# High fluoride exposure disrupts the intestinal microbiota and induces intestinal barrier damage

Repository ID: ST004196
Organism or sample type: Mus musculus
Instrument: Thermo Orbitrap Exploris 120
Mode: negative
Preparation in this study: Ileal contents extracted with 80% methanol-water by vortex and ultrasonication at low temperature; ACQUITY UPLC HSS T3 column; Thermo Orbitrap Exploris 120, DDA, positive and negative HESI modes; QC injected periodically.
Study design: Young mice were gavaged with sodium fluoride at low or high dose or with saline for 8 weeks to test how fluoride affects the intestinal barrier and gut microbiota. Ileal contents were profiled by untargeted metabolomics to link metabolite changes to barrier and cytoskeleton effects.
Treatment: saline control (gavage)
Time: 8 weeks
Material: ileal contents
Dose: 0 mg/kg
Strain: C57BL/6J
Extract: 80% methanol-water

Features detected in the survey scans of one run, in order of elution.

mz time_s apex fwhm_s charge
75.009 1 1.4e6 2 -
75.009 5 1.4e6 4 -
88.988 6 1.4e6 1 -
117.019 7 3.9e5 3 -
146.938 7 1.9e6 9 -
75.009 7 1.4e6 1 -
96.960 7 4.7e5 23 -
88.988 7 1.5e6 2 -
89.024 8 2.3e6 1 -
88.988 11 1.3e6 3 -
146.938 11 1.7e6 1 -
146.938 13 1.8e6 3 -
88.988 14 1.1e6 2 -
146.938 17 1.8e6 2 -
88.988 18 1.6e6 5 -
146.938 20 1.8e6 3 -
146.938 23 1.8e6 2 -
88.988 26 1.1e6 1 -
75.009 28 1.5e6 22 -
88.988 28 1.3e6 2 -
146.938 29 1.9e6 6 -
88.988 29 1.1e6 3 -
294.879 30 6.0e5 1 -
148.949 30 1.0e6 2 -
275.905 30 8.2e5 3 -
150.947 30 5.0e5 3 -
389.885 30 6.3e5 3 1
419.891 30 6.1e5 4 -
378.907 30 9.1e5 3 1
377.910 30 4.9e5 3 -
289.949 31 1.4e6 4 1
376.909 31 1.1e6 3 -
616.399 31 6.2e5 2 -
542.897 31 5.8e5 2 -
611.389 31 4.3e5 3 -
266.924 31 4.2e5 4 -
130.983 31 2.2e6 4 -
672.889 31 2.0e6 2 2
672.390 31 9.8e5 2 -
644.894 31 7.6e5 3 2
391.935 31 7.5e5 3 -
842.859 31 7.0e5 2 -
552.900 31 6.5e5 2 2
617.400 31 6.4e5 2 -
845.359 31 6.3e5 2 1
541.899 31 5.5e5 2 -
587.405 31 5.4e5 2 -
725.369 31 5.4e5 2 2
931.843 31 5.3e5 2 -
544.413 31 4.5e5 2 -
276.953 31 2.3e6 3 -
728.879 31 2.1e6 2 -
844.859 31 1.5e6 2 -
845.859 31 1.4e6 2 1
731.380 31 1.3e6 2 1
702.883 31 1.2e6 2 1
588.404 31 1.2e6 2 1
680.379 31 1.1e6 2 2
559.911 31 1.1e6 2 -
786.870 31 9.9e5 2 2
645.894 31 9.6e5 2 2
560.909 31 9.4e5 3 -
780.859 31 8.1e5 2 2
816.864 31 7.9e5 2 2
789.870 31 7.7e5 2 -
773.372 31 6.7e5 2 2
601.902 31 6.5e5 2 2
832.841 31 6.4e5 3 1
609.890 31 6.1e5 2 -
561.909 31 5.8e5 2 -
671.889 31 5.6e5 2 -
760.873 31 5.2e5 2 -
840.849 31 4.7e5 1 -
873.854 31 4.5e5 1 -
114.989 31 4.4e5 2 -
426.882 31 4.4e5 2 -
952.830 31 4.2e5 2 2
772.871 31 4.2e5 2 -
957.838 31 3.9e5 2 -
729.879 32 2.9e6 2 2
615.900 32 2.8e6 2 -
746.855 32 2.4e6 2 1
860.836 32 1.5e6 2 1
558.909 32 1.3e6 3 2
843.860 32 1.1e6 2 2
859.838 32 1.0e6 2 2
974.816 32 9.8e5 2 1
701.885 32 9.5e5 2 -
737.368 32 9.2e5 2 2
488.901 32 9.1e5 3 -
729.380 32 8.7e5 2 -
959.838 32 8.5e5 2 1
667.879 32 8.3e5 2 2
851.848 32 8.3e5 2 2
718.860 32 8.3e5 2 1
658.891 32 7.8e5 2 2
747.354 32 7.8e5 1 2
358.943 32 7.7e5 3 -
675.892 32 7.3e5 2 -
666.880 32 7.3e5 2 2
